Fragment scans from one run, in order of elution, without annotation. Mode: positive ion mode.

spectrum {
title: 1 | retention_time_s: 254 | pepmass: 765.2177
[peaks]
89.060 = 63
133.085 = 100
146.092 = 17
155.101 = 26
161.116 = 18
168.105 = 29
175.092 = 15
177.110 = 43
190.116 = 25
219.132 = 13
221.138 = 31
243.150 = 31
245.141 = 17
265.165 = 25
287.177 = 25
309.182 = 14
401.996 = 15
529.324 = 15
}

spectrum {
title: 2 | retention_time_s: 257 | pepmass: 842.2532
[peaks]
80.054 = 26
87.042 = 28
89.058 = 100
117.091 = 23
124.079 = 18
131.071 = 18
133.085 = 62
144.078 = 18
146.092 = 38
168.106 = 18
177.111 = 62
199.125 = 22
210.120 = 11
221.140 = 56
243.150 = 30
265.171 = 21
329.873 = 13
397.247 = 14
}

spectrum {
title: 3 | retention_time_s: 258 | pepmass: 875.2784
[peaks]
80.054 = 29
87.045 = 20
89.059 = 99
102.069 = 19
117.091 = 11
124.081 = 15
133.086 = 100
134.089 = 25
146.087 = 13
155.101 = 16
168.109 = 36
177.111 = 76
188.106 = 12
221.140 = 52
232.128 = 14
243.153 = 44
265.165 = 20
331.213 = 12
}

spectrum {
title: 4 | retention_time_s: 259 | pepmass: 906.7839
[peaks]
87.042 = 26
89.060 = 71
102.067 = 15
117.091 = 23
124.081 = 22
133.086 = 100
175.090 = 14
177.112 = 72
199.129 = 23
221.137 = 30
265.161 = 49
273.157 = 15
287.186 = 15
307.182 = 14
309.194 = 20
463.256 = 11
485.295 = 16
573.352 = 12
}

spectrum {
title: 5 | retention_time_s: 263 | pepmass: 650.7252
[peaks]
80.053 = 15
87.042 = 13
89.059 = 74
102.067 = 32
117.091 = 12
124.080 = 34
133.085 = 100
144.077 = 9
146.093 = 24
155.099 = 18
166.092 = 10
168.106 = 22
177.112 = 64
188.104 = 11
190.119 = 12
199.125 = 17
221.138 = 19
243.151 = 12
}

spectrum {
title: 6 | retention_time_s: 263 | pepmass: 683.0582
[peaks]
89.060 = 100
102.068 = 32
124.080 = 16
133.085 = 98
144.075 = 18
146.094 = 22
166.089 = 26
168.106 = 22
177.112 = 60
188.101 = 33
210.115 = 27
221.139 = 32
232.129 = 15
254.146 = 20
265.158 = 16
279.818 = 13
353.194 = 13
679.711 = 19
}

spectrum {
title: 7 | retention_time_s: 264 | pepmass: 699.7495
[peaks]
89.059 = 100
102.067 = 35
124.083 = 19
133.086 = 96
144.077 = 33
146.094 = 38
155.100 = 14
166.090 = 21
168.106 = 19
177.111 = 68
188.102 = 40
190.119 = 22
199.126 = 23
210.116 = 50
221.135 = 43
254.145 = 23
644.009 = 25
696.714 = 15
}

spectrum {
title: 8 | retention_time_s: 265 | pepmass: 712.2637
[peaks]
80.054 = 15
87.043 = 17
89.058 = 53
102.069 = 27
117.089 = 11
124.081 = 34
133.086 = 100
146.093 = 35
155.101 = 10
166.091 = 18
168.107 = 13
177.114 = 49
188.104 = 16
190.122 = 19
221.140 = 30
234.147 = 11
243.153 = 20
265.164 = 15
}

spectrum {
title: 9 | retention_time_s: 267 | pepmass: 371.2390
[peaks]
145.100 = 12
165.941 = 14
201.973 = 13
207.956 = 13
221.135 = 13
297.989 = 13
299.144 = 14
310.705 = 13
317.993 = 14
338.716 = 13
347.996 = 18
348.933 = 13
348.962 = 15
349.007 = 52
355.954 = 19
360.006 = 19
369.350 = 13
371.238 = 100
}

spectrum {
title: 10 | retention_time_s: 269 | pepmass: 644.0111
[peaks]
80.055 = 8
89.060 = 16
102.067 = 8
124.081 = 18
133.085 = 23
146.092 = 7
155.100 = 6
168.107 = 5
177.111 = 9
188.102 = 4
190.124 = 4
199.132 = 4
265.175 = 6
590.978 = 4
602.024 = 5
641.000 = 6
641.501 = 5
644.008 = 100
}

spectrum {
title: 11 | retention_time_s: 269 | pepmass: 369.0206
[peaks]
159.028 = 41
220.886 = 47
234.965 = 44
245.938 = 94
247.929 = 100
250.917 = 44
266.938 = 41
285.953 = 50
299.161 = 50
299.989 = 45
319.163 = 62
329.996 = 45
346.990 = 42
349.005 = 84
358.007 = 58
360.976 = 69
367.220 = 48
369.021 = 47
}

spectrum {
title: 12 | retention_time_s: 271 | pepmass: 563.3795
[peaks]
80.055 = 23
89.061 = 11
124.079 = 27
135.090 = 11
142.087 = 11
161.958 = 10
177.112 = 15
191.020 = 10
269.032 = 10
279.818 = 10
309.139 = 11
481.274 = 14
492.015 = 10
502.797 = 14
540.018 = 12
544.588 = 12
556.705 = 12
563.382 = 100
}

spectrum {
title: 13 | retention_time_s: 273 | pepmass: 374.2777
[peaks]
119.085 = 5
120.084 = 6
131.084 = 7
199.149 = 8
213.158 = 9
227.182 = 11
239.183 = 11
245.153 = 25
247.935 = 6
254.201 = 9
259.166 = 7
261.192 = 6
337.253 = 6
349.008 = 6
355.264 = 100
356.270 = 37
370.036 = 6
374.277 = 18
}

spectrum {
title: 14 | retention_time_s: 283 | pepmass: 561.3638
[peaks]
102.068 = 30
115.038 = 11
121.084 = 10
149.137 = 9
168.103 = 8
174.979 = 8
176.022 = 8
177.112 = 9
187.145 = 9
221.135 = 9
240.236 = 10
257.223 = 8
367.340 = 9
465.198 = 8
488.932 = 12
507.959 = 10
519.065 = 9
561.365 = 100
}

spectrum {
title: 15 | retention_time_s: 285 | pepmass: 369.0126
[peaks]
109.100 = 62
193.917 = 75
246.283 = 73
246.919 = 79
247.935 = 100
254.005 = 67
271.937 = 65
276.717 = 58
287.993 = 75
290.025 = 65
314.935 = 62
329.409 = 69
333.947 = 87
339.012 = 77
348.007 = 94
349.007 = 79
367.264 = 77
367.343 = 73
}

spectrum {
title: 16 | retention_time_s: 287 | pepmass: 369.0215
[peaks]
105.069 = 49
120.975 = 100
121.093 = 56
161.139 = 52
245.937 = 61
247.932 = 77
263.083 = 49
307.992 = 57
308.717 = 71
321.076 = 49
326.261 = 54
330.117 = 48
337.982 = 82
338.735 = 54
339.683 = 54
348.659 = 49
348.737 = 61
367.221 = 54
}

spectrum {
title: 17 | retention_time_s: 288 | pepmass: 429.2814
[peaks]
111.118 = 9
113.033 = 11
142.935 = 8
158.998 = 7
204.979 = 7
205.081 = 10
247.981 = 9
342.868 = 7
346.663 = 7
361.071 = 7
371.999 = 8
389.697 = 8
404.455 = 9
408.462 = 8
412.016 = 7
427.117 = 7
427.355 = 7
429.281 = 100
}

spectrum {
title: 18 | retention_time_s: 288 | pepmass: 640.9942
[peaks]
87.039 = 56
89.058 = 70
141.992 = 39
168.105 = 39
177.113 = 51
294.875 = 44
308.931 = 40
418.104 = 80
421.098 = 51
437.117 = 57
480.006 = 40
481.126 = 41
487.724 = 39
492.248 = 46
515.369 = 44
548.004 = 40
619.508 = 39
640.999 = 100
}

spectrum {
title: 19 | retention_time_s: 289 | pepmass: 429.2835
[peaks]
193.125 = 6
201.016 = 7
217.044 = 6
271.929 = 6
285.192 = 6
304.980 = 7
318.999 = 7
340.192 = 8
346.160 = 7
351.117 = 7
366.152 = 9
369.213 = 9
371.969 = 7
387.240 = 6
389.177 = 9
396.970 = 11
410.168 = 6
429.279 = 100
}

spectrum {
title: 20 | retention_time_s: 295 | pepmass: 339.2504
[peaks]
85.032 = 5
85.103 = 3
122.919 = 3
162.976 = 2
163.146 = 3
181.083 = 4
182.085 = 3
185.008 = 4
215.093 = 3
229.120 = 3
240.906 = 3
242.794 = 2
281.096 = 2
304.241 = 3
305.220 = 3
331.660 = 2
337.106 = 55
339.253 = 100
}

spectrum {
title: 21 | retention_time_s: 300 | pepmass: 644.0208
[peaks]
129.076 = 4
134.088 = 6
151.977 = 4
166.093 = 6
246.922 = 4
288.148 = 4
337.105 = 4
462.099 = 4
471.266 = 5
498.057 = 3
540.010 = 4
562.231 = 4
570.852 = 4
602.036 = 9
602.510 = 4
641.004 = 16
641.498 = 5
644.013 = 100
}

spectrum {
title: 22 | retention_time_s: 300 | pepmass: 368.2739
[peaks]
85.029 = 14
93.070 = 9
97.101 = 9
144.982 = 11
147.117 = 13
228.906 = 11
235.060 = 11
238.917 = 10
242.945 = 10
243.939 = 18
263.939 = 17
267.948 = 16
293.188 = 12
326.913 = 12
332.911 = 14
347.051 = 10
366.275 = 16
368.279 = 100
}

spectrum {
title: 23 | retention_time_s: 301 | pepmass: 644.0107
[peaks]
180.024 = 6
226.971 = 7
257.150 = 8
358.998 = 8
389.038 = 6
416.303 = 6
435.119 = 7
487.290 = 6
519.023 = 6
536.640 = 6
602.020 = 11
603.017 = 7
607.354 = 6
625.019 = 9
635.935 = 7
641.008 = 12
642.009 = 9
644.014 = 100
}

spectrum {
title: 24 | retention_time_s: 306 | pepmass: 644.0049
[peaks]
89.056 = 2
170.977 = 2
188.103 = 2
212.131 = 2
221.118 = 2
235.939 = 3
435.984 = 3
438.762 = 2
483.953 = 3
489.113 = 2
527.678 = 3
545.054 = 2
584.398 = 2
602.025 = 13
632.023 = 3
641.004 = 6
641.286 = 2
644.011 = 100
}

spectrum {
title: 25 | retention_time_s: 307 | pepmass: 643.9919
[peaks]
154.983 = 64
188.102 = 60
243.020 = 53
311.089 = 72
349.007 = 60
349.170 = 58
436.474 = 51
533.906 = 68
540.001 = 58
572.069 = 55
578.807 = 49
582.024 = 53
593.597 = 66
602.023 = 100
625.043 = 49
641.004 = 51
641.221 = 58
641.513 = 66
}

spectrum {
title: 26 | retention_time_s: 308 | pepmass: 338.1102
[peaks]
174.027 = 21
179.120 = 24
206.125 = 23
225.906 = 27
242.933 = 27
246.996 = 19
252.082 = 18
279.112 = 18
296.898 = 32
321.177 = 21
338.113 = 100
}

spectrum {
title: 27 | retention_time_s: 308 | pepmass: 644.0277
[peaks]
89.061 = 56
99.914 = 73
124.079 = 45
144.078 = 56
152.075 = 47
156.105 = 50
221.017 = 49
236.905 = 45
253.024 = 52
254.133 = 83
310.951 = 50
354.229 = 47
383.700 = 44
427.035 = 44
538.970 = 55
599.348 = 52
602.023 = 100
641.400 = 47
}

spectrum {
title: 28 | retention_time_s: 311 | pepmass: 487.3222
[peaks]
115.089 = 7
162.107 = 10
213.126 = 7
227.078 = 10
266.919 = 7
299.133 = 8
303.109 = 14
348.179 = 7
364.196 = 9
391.101 = 8
397.144 = 8
407.167 = 12
409.195 = 10
426.508 = 8
447.219 = 12
449.230 = 8
468.213 = 7
487.324 = 100
}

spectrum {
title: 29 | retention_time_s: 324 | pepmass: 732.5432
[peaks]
117.088 = 61
175.130 = 100
184.075 = 89
303.123 = 80
305.069 = 57
339.958 = 59
341.246 = 66
364.141 = 64
383.025 = 57
401.024 = 57
411.016 = 68
413.904 = 73
476.949 = 68
528.292 = 70
559.036 = 68
569.050 = 59
688.993 = 68
706.888 = 57
}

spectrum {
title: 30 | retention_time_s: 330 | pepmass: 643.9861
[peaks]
89.057 = 36
110.073 = 34
199.123 = 47
212.138 = 36
221.115 = 49
258.147 = 41
286.944 = 33
295.363 = 49
343.011 = 34
467.022 = 37
545.300 = 33
583.229 = 36
600.340 = 37
602.030 = 63
604.396 = 34
633.125 = 38
641.006 = 100
641.276 = 43
}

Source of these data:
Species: Homo sapiens
MS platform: impact
Preparation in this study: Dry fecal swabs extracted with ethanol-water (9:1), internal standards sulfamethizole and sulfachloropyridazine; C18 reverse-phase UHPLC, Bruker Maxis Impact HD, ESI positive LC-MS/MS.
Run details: extract: ethanol-water (9:1); clinical group: healthy; time: day 12; material: feces; method: C18 reverse phase, ESI positive, Maxis Impact HD
Dataset: Malawi Legume Study
Repository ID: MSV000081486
